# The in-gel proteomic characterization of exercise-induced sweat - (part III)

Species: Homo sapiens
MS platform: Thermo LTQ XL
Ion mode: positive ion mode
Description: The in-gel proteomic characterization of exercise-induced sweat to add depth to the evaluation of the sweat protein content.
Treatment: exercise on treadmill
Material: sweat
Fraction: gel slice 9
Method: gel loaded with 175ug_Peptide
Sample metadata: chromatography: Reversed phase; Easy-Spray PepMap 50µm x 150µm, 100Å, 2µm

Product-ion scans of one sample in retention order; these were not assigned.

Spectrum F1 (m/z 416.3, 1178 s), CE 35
{x 129.0 | rel_int 252 / x 130.1 | rel_int 92 / x 147.2 | rel_int 280 / x 225.0 | rel_int 102 / x 228.1 | rel_int 90 / x 246.0 | rel_int 269 / x 303.2 | rel_int 260 / x 321.9 | rel_int 82 / x 322.9 | rel_int 129 / x 327.2 | rel_int 144 / x 328.0 | rel_int 344 / x 329.0 | rel_int 61 / x 372.0 | rel_int 68 / x 373.0 | rel_int 93 / x 380.1 | rel_int 112 / x 381.1 | rel_int 63 / x 386.1 | rel_int 79 / x 398.0 | rel_int 1000 / x 398.9 | rel_int 304 / x 400.0 | rel_int 53 / x 406.9 | rel_int 63 / x 415.9 | rel_int 64}

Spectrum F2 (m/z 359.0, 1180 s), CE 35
{x 243.1 | rel_int 25 / x 244.1 | rel_int 45 / x 264.9 | rel_int 42 / x 268.2 | rel_int 91 / x 269.1 | rel_int 58 / x 270.0 | rel_int 63 / x 271.0 | rel_int 28 / x 278.8 | rel_int 49 / x 287.1 | rel_int 28 / x 313.1 | rel_int 24 / x 314.1 | rel_int 21 / x 322.5 | rel_int 33 / x 327.0 | rel_int 23 / x 330.1 | rel_int 28 / x 331.1 | rel_int 23 / x 339.0 | rel_int 42 / x 340.8 | rel_int 1000 / x 341.9 | rel_int 96 / x 349.5 | rel_int 30 / x 350.6 | rel_int 23 / x 358.9 | rel_int 47}

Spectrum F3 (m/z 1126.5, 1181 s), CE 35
{x 686.4 | rel_int 22 / x 733.5 | rel_int 57 / x 750.6 | rel_int 23 / x 852.4 | rel_int 27 / x 898.5 | rel_int 40 / x 916.4 | rel_int 21 / x 962.7 | rel_int 21 / x 980.2 | rel_int 32 / x 981.2 | rel_int 26 / x 1011.8 | rel_int 96 / x 1044.7 | rel_int 77 / x 1045.6 | rel_int 140 / x 1059.4 | rel_int 38 / x 1062.5 | rel_int 1000 / x 1081.8 | rel_int 71 / x 1087.4 | rel_int 47 / x 1091.4 | rel_int 104 / x 1098.9 | rel_int 26 / x 1103.2 | rel_int 24 / x 1107.7 | rel_int 208 / x 1108.9 | rel_int 295 / x 1109.7 | rel_int 180}

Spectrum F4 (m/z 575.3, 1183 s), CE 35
{x 375.2 | rel_int 31 / x 460.8 | rel_int 59 / x 479.1 | rel_int 33 / x 480.3 | rel_int 32 / x 481.0 | rel_int 37 / x 504.2 | rel_int 111 / x 514.1 | rel_int 25 / x 515.2 | rel_int 321 / x 516.3 | rel_int 93 / x 531.1 | rel_int 30 / x 533.4 | rel_int 32 / x 537.3 | rel_int 145 / x 539.1 | rel_int 71 / x 540.1 | rel_int 30 / x 543.0 | rel_int 48 / x 543.8 | rel_int 29 / x 544.6 | rel_int 39 / x 545.4 | rel_int 309 / x 555.3 | rel_int 282 / x 556.7 | rel_int 200 / x 557.4 | rel_int 1000 / x 558.4 | rel_int 34}

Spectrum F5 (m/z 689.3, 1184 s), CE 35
{x 515.3 | rel_int 59 / x 539.5 | rel_int 46 / x 553.1 | rel_int 51 / x 569.4 | rel_int 36 / x 575.3 | rel_int 1000 / x 594.8 | rel_int 33 / x 595.8 | rel_int 33 / x 628.2 | rel_int 23 / x 629.3 | rel_int 310 / x 641.1 | rel_int 32 / x 643.7 | rel_int 38 / x 644.8 | rel_int 33 / x 649.7 | rel_int 23 / x 653.1 | rel_int 73 / x 654.2 | rel_int 23 / x 658.5 | rel_int 31 / x 659.4 | rel_int 71 / x 666.6 | rel_int 56 / x 669.3 | rel_int 43 / x 671.1 | rel_int 521 / x 672.3 | rel_int 71 / x 680.0 | rel_int 53}

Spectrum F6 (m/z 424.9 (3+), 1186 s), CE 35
{x 159.0 | rel_int 166 / x 308.3 | rel_int 114 / x 311.0 | rel_int 82 / x 312.1 | rel_int 55 / x 330.9 | rel_int 246 / x 336.3 | rel_int 122 / x 353.1 | rel_int 44 / x 354.2 | rel_int 933 / x 360.2 | rel_int 45 / x 365.5 | rel_int 46 / x 367.1 | rel_int 49 / x 378.9 | rel_int 78 / x 380.3 | rel_int 81 / x 381.1 | rel_int 110 / x 388.5 | rel_int 56 / x 394.6 | rel_int 106 / x 395.4 | rel_int 145 / x 405.1 | rel_int 95 / x 406.2 | rel_int 458 / x 407.2 | rel_int 1000 / x 415.3 | rel_int 95 / x 416.2 | rel_int 50}

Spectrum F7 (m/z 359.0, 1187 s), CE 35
{x 244.1 | rel_int 47 / x 250.2 | rel_int 27 / x 264.9 | rel_int 92 / x 268.1 | rel_int 107 / x 269.1 | rel_int 68 / x 270.0 | rel_int 55 / x 270.9 | rel_int 58 / x 278.8 | rel_int 52 / x 287.8 | rel_int 24 / x 315.0 | rel_int 69 / x 318.0 | rel_int 30 / x 322.5 | rel_int 36 / x 323.1 | rel_int 52 / x 326.5 | rel_int 24 / x 327.3 | rel_int 27 / x 330.8 | rel_int 26 / x 338.8 | rel_int 46 / x 340.3 | rel_int 108 / x 341.0 | rel_int 1000 / x 342.0 | rel_int 106 / x 349.4 | rel_int 25 / x 358.7 | rel_int 118}

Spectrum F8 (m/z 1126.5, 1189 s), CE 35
{x 733.3 | rel_int 26 / x 750.4 | rel_int 53 / x 770.4 | rel_int 21 / x 801.4 | rel_int 22 / x 853.3 | rel_int 26 / x 962.3 | rel_int 22 / x 977.4 | rel_int 26 / x 989.7 | rel_int 22 / x 1011.7 | rel_int 48 / x 1044.6 | rel_int 75 / x 1045.7 | rel_int 177 / x 1062.5 | rel_int 1000 / x 1066.3 | rel_int 41 / x 1078.0 | rel_int 57 / x 1090.2 | rel_int 93 / x 1091.5 | rel_int 25 / x 1096.0 | rel_int 28 / x 1103.3 | rel_int 25 / x 1107.4 | rel_int 31 / x 1108.3 | rel_int 232 / x 1109.4 | rel_int 206}

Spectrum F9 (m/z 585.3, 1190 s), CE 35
{x 438.0 | rel_int 68 / x 470.9 | rel_int 152 / x 490.9 | rel_int 190 / x 491.9 | rel_int 72 / x 510.3 | rel_int 94 / x 521.8 | rel_int 68 / x 531.2 | rel_int 76 / x 536.2 | rel_int 87 / x 537.3 | rel_int 106 / x 540.2 | rel_int 116 / x 541.3 | rel_int 64 / x 549.1 | rel_int 123 / x 554.2 | rel_int 311 / x 555.3 | rel_int 1000 / x 565.2 | rel_int 67 / x 566.4 | rel_int 514 / x 567.1 | rel_int 710 / x 567.7 | rel_int 333 / x 568.4 | rel_int 68 / x 569.4 | rel_int 63 / x 575.5 | rel_int 105 / x 576.6 | rel_int 118}

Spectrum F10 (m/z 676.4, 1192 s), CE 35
{x 258.1 | rel_int 186 / x 270.2 | rel_int 121 / x 276.2 | rel_int 145 / x 288.0 | rel_int 119 / x 373.3 | rel_int 76 / x 389.3 | rel_int 231 / x 401.1 | rel_int 92 / x 484.5 | rel_int 77 / x 494.2 | rel_int 90 / x 502.2 | rel_int 233 / x 512.2 | rel_int 151 / x 530.3 | rel_int 196 / x 561.6 | rel_int 126 / x 562.3 | rel_int 110 / x 581.7 | rel_int 81 / x 640.1 | rel_int 130 / x 646.3 | rel_int 99 / x 657.3 | rel_int 116 / x 658.4 | rel_int 1000 / x 659.7 | rel_int 119 / x 660.7 | rel_int 82 / x 666.2 | rel_int 83}

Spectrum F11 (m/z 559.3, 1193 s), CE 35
{x 219.1 | rel_int 27 / x 303.3 | rel_int 23 / x 428.4 | rel_int 42 / x 440.2 | rel_int 129 / x 445.0 | rel_int 24 / x 464.8 | rel_int 36 / x 479.2 | rel_int 50 / x 481.2 | rel_int 24 / x 499.3 | rel_int 1000 / x 500.3 | rel_int 27 / x 517.4 | rel_int 86 / x 523.1 | rel_int 36 / x 524.2 | rel_int 56 / x 539.3 | rel_int 47 / x 540.3 | rel_int 40 / x 541.2 | rel_int 283 / x 542.4 | rel_int 49 / x 550.1 | rel_int 31}

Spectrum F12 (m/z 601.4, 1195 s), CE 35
{x 204.1 | rel_int 108 / x 299.1 | rel_int 121 / x 317.2 | rel_int 88 / x 370.1 | rel_int 254 / x 374.2 | rel_int 74 / x 398.2 | rel_int 158 / x 427.3 | rel_int 128 / x 431.3 | rel_int 452 / x 437.2 | rel_int 149 / x 455.2 | rel_int 113 / x 486.9 | rel_int 145 / x 506.6 | rel_int 97 / x 507.7 | rel_int 93 / x 541.3 | rel_int 117 / x 564.9 | rel_int 144 / x 565.8 | rel_int 109 / x 566.5 | rel_int 123 / x 571.1 | rel_int 90 / x 581.3 | rel_int 127 / x 582.6 | rel_int 219 / x 583.5 | rel_int 1000 / x 592.1 | rel_int 125}

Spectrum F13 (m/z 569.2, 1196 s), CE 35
{x 328.0 | rel_int 36 / x 455.0 | rel_int 54 / x 474.8 | rel_int 22 / x 508.1 | rel_int 86 / x 509.3 | rel_int 1000 / x 521.3 | rel_int 20 / x 525.1 | rel_int 25 / x 533.0 | rel_int 34 / x 539.4 | rel_int 730 / x 550.3 | rel_int 63 / x 551.2 | rel_int 236 / x 552.1 | rel_int 56 / x 560.2 | rel_int 22}

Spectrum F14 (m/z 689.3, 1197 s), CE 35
{x 509.3 | rel_int 25 / x 515.3 | rel_int 73 / x 539.5 | rel_int 42 / x 545.3 | rel_int 28 / x 553.5 | rel_int 28 / x 561.1 | rel_int 28 / x 569.2 | rel_int 67 / x 575.3 | rel_int 1000 / x 591.3 | rel_int 43 / x 594.8 | rel_int 62 / x 595.9 | rel_int 31 / x 629.1 | rel_int 347 / x 641.1 | rel_int 27 / x 653.0 | rel_int 83 / x 657.1 | rel_int 29 / x 658.5 | rel_int 46 / x 659.4 | rel_int 61 / x 667.5 | rel_int 25 / x 669.4 | rel_int 42 / x 671.0 | rel_int 472 / x 672.3 | rel_int 51 / x 679.1 | rel_int 24}

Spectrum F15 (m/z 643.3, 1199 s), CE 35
{x 396.2 | rel_int 65 / x 413.2 | rel_int 248 / x 414.3 | rel_int 71 / x 431.3 | rel_int 1000 / x 469.4 | rel_int 59 / x 528.8 | rel_int 134 / x 576.4 | rel_int 116 / x 577.4 | rel_int 78 / x 583.4 | rel_int 98 / x 599.3 | rel_int 64 / x 601.5 | rel_int 79 / x 605.4 | rel_int 86 / x 606.3 | rel_int 179 / x 607.3 | rel_int 306 / x 609.5 | rel_int 44 / x 610.6 | rel_int 109 / x 612.5 | rel_int 50 / x 613.3 | rel_int 48 / x 624.2 | rel_int 51 / x 625.0 | rel_int 660 / x 626.4 | rel_int 388 / x 633.8 | rel_int 110}

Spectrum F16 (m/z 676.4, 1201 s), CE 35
{x 258.2 | rel_int 349 / x 270.1 | rel_int 207 / x 276.2 | rel_int 275 / x 288.0 | rel_int 178 / x 389.4 | rel_int 321 / x 399.1 | rel_int 135 / x 401.1 | rel_int 207 / x 485.2 | rel_int 121 / x 494.2 | rel_int 133 / x 502.4 | rel_int 295 / x 512.2 | rel_int 248 / x 530.3 | rel_int 276 / x 561.6 | rel_int 222 / x 562.4 | rel_int 198 / x 582.9 | rel_int 124 / x 628.3 | rel_int 122 / x 640.2 | rel_int 226 / x 646.6 | rel_int 129 / x 657.7 | rel_int 544 / x 658.4 | rel_int 1000 / x 659.3 | rel_int 195 / x 667.0 | rel_int 197}

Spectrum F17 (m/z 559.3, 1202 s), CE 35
{x 219.2 | rel_int 38 / x 303.2 | rel_int 21 / x 318.1 | rel_int 21 / x 428.2 | rel_int 42 / x 440.3 | rel_int 113 / x 465.0 | rel_int 31 / x 466.1 | rel_int 29 / x 479.2 | rel_int 81 / x 499.3 | rel_int 1000 / x 517.2 | rel_int 106 / x 521.2 | rel_int 29 / x 522.6 | rel_int 24 / x 524.3 | rel_int 40 / x 539.4 | rel_int 38 / x 540.4 | rel_int 56 / x 541.2 | rel_int 218 / x 542.2 | rel_int 87 / x 549.9 | rel_int 30}

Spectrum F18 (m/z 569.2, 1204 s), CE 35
{x 328.1 | rel_int 34 / x 441.4 | rel_int 31 / x 454.8 | rel_int 64 / x 474.9 | rel_int 45 / x 484.1 | rel_int 21 / x 508.6 | rel_int 306 / x 509.3 | rel_int 1000 / x 521.4 | rel_int 23 / x 524.3 | rel_int 22 / x 525.3 | rel_int 25 / x 532.9 | rel_int 44 / x 533.9 | rel_int 21 / x 539.3 | rel_int 864 / x 550.3 | rel_int 60 / x 551.1 | rel_int 318 / x 552.0 | rel_int 65 / x 560.0 | rel_int 41}

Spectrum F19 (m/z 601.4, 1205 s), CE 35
{x 299.1 | rel_int 159 / x 353.1 | rel_int 147 / x 356.1 | rel_int 150 / x 370.4 | rel_int 162 / x 374.4 | rel_int 153 / x 398.2 | rel_int 274 / x 427.2 | rel_int 156 / x 431.4 | rel_int 685 / x 437.3 | rel_int 204 / x 486.8 | rel_int 211 / x 506.9 | rel_int 121 / x 507.9 | rel_int 132 / x 541.2 | rel_int 198 / x 565.2 | rel_int 161 / x 566.4 | rel_int 222 / x 578.6 | rel_int 111 / x 579.5 | rel_int 121 / x 581.2 | rel_int 224 / x 582.8 | rel_int 745 / x 583.6 | rel_int 1000 / x 591.7 | rel_int 145 / x 592.4 | rel_int 175}

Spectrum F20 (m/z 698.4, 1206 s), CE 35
{x 395.3 | rel_int 21 / x 540.3 | rel_int 22 / x 552.4 | rel_int 102 / x 570.3 | rel_int 1000 / x 583.8 | rel_int 36 / x 661.7 | rel_int 22 / x 662.3 | rel_int 36 / x 668.4 | rel_int 49 / x 678.2 | rel_int 23 / x 679.7 | rel_int 91 / x 680.5 | rel_int 209}

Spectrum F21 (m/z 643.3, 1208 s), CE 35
{x 413.2 | rel_int 238 / x 414.3 | rel_int 117 / x 431.4 | rel_int 1000 / x 529.0 | rel_int 98 / x 576.4 | rel_int 75 / x 577.3 | rel_int 135 / x 583.3 | rel_int 121 / x 596.8 | rel_int 79 / x 605.3 | rel_int 65 / x 606.5 | rel_int 172 / x 607.2 | rel_int 380 / x 608.3 | rel_int 87 / x 610.4 | rel_int 125 / x 611.2 | rel_int 67 / x 612.2 | rel_int 84 / x 613.3 | rel_int 83 / x 623.9 | rel_int 76 / x 624.9 | rel_int 563 / x 625.7 | rel_int 319 / x 626.4 | rel_int 333 / x 633.1 | rel_int 66 / x 633.9 | rel_int 71}

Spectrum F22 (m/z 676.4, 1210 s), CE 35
{x 240.1 | rel_int 103 / x 258.1 | rel_int 242 / x 270.1 | rel_int 261 / x 276.2 | rel_int 149 / x 288.0 | rel_int 126 / x 389.3 | rel_int 218 / x 398.9 | rel_int 132 / x 494.4 | rel_int 114 / x 502.3 | rel_int 280 / x 512.3 | rel_int 205 / x 530.3 | rel_int 194 / x 561.7 | rel_int 158 / x 562.4 | rel_int 130 / x 616.2 | rel_int 100 / x 631.3 | rel_int 120 / x 640.2 | rel_int 222 / x 646.1 | rel_int 122 / x 657.3 | rel_int 223 / x 658.4 | rel_int 1000 / x 659.4 | rel_int 140 / x 660.4 | rel_int 94 / x 667.0 | rel_int 125}

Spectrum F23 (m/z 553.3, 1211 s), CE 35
{x 354.3 | rel_int 37 / x 407.1 | rel_int 45 / x 422.3 | rel_int 106 / x 425.3 | rel_int 1000 / x 438.2 | rel_int 52 / x 493.2 | rel_int 367 / x 511.4 | rel_int 23 / x 518.2 | rel_int 63 / x 523.4 | rel_int 23 / x 535.1 | rel_int 149 / x 536.2 | rel_int 132}

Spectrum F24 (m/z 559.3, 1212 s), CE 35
{x 219.1 | rel_int 35 / x 428.2 | rel_int 37 / x 440.2 | rel_int 112 / x 444.8 | rel_int 29 / x 465.0 | rel_int 32 / x 478.8 | rel_int 22 / x 479.4 | rel_int 49 / x 481.4 | rel_int 20 / x 482.4 | rel_int 21 / x 499.3 | rel_int 1000 / x 517.3 | rel_int 92 / x 521.1 | rel_int 28 / x 524.3 | rel_int 28 / x 538.8 | rel_int 26 / x 539.6 | rel_int 41 / x 541.0 | rel_int 259 / x 542.2 | rel_int 89}

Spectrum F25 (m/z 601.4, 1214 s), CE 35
{x 204.2 | rel_int 138 / x 299.1 | rel_int 218 / x 353.2 | rel_int 142 / x 370.2 | rel_int 259 / x 374.3 | rel_int 148 / x 398.2 | rel_int 222 / x 410.2 | rel_int 143 / x 427.4 | rel_int 159 / x 431.3 | rel_int 557 / x 437.2 | rel_int 151 / x 486.9 | rel_int 146 / x 506.9 | rel_int 125 / x 541.0 | rel_int 213 / x 564.8 | rel_int 129 / x 565.7 | rel_int 125 / x 566.5 | rel_int 217 / x 579.2 | rel_int 175 / x 581.3 | rel_int 224 / x 582.6 | rel_int 492 / x 583.4 | rel_int 1000 / x 584.4 | rel_int 201 / x 592.1 | rel_int 211}

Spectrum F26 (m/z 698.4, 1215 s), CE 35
{x 395.3 | rel_int 24 / x 423.3 | rel_int 22 / x 540.3 | rel_int 23 / x 552.5 | rel_int 83 / x 570.3 | rel_int 1000 / x 584.0 | rel_int 40 / x 650.4 | rel_int 24 / x 662.1 | rel_int 40 / x 668.6 | rel_int 22 / x 679.2 | rel_int 25 / x 680.1 | rel_int 173 / x 680.8 | rel_int 78}

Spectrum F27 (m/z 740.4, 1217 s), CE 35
{x 413.3 | rel_int 126 / x 431.3 | rel_int 534 / x 511.3 | rel_int 88 / x 529.3 | rel_int 61 / x 546.4 | rel_int 320 / x 566.4 | rel_int 115 / x 583.3 | rel_int 89 / x 584.3 | rel_int 242 / x 625.7 | rel_int 125 / x 626.5 | rel_int 98 / x 680.4 | rel_int 261 / x 682.9 | rel_int 83 / x 695.5 | rel_int 64 / x 704.1 | rel_int 314 / x 705.3 | rel_int 57 / x 706.5 | rel_int 74 / x 709.0 | rel_int 57 / x 710.1 | rel_int 81 / x 720.1 | rel_int 84 / x 721.6 | rel_int 458 / x 722.5 | rel_int 1000 / x 723.5 | rel_int 184}

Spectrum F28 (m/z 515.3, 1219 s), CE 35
{x 158.2 | rel_int 99 / x 175.1 | rel_int 541 / x 208.1 | rel_int 56 / x 214.1 | rel_int 66 / x 225.2 | rel_int 160 / x 242.0 | rel_int 491 / x 257.1 | rel_int 680 / x 271.2 | rel_int 99 / x 274.1 | rel_int 195 / x 324.2 | rel_int 63 / x 341.1 | rel_int 210 / x 367.2 | rel_int 143 / x 368.2 | rel_int 114 / x 382.2 | rel_int 79 / x 385.3 | rel_int 144 / x 402.2 | rel_int 70 / x 420.6 | rel_int 63 / x 463.3 | rel_int 77 / x 480.4 | rel_int 458 / x 481.3 | rel_int 655 / x 497.4 | rel_int 490 / x 498.4 | rel_int 1000}

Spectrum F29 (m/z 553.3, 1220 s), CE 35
{x 354.3 | rel_int 37 / x 407.3 | rel_int 34 / x 422.1 | rel_int 85 / x 425.3 | rel_int 1000 / x 438.4 | rel_int 44 / x 493.3 | rel_int 350 / x 518.2 | rel_int 46 / x 523.4 | rel_int 38 / x 535.2 | rel_int 155 / x 536.2 | rel_int 122 / x 544.4 | rel_int 20}

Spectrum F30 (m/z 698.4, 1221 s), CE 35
{x 395.3 | rel_int 32 / x 423.3 | rel_int 23 / x 441.2 | rel_int 27 / x 540.3 | rel_int 26 / x 552.4 | rel_int 71 / x 570.3 | rel_int 1000 / x 584.0 | rel_int 52 / x 604.8 | rel_int 20 / x 662.2 | rel_int 45 / x 668.5 | rel_int 49 / x 678.4 | rel_int 21 / x 679.7 | rel_int 89 / x 680.5 | rel_int 197 / x 689.1 | rel_int 20}
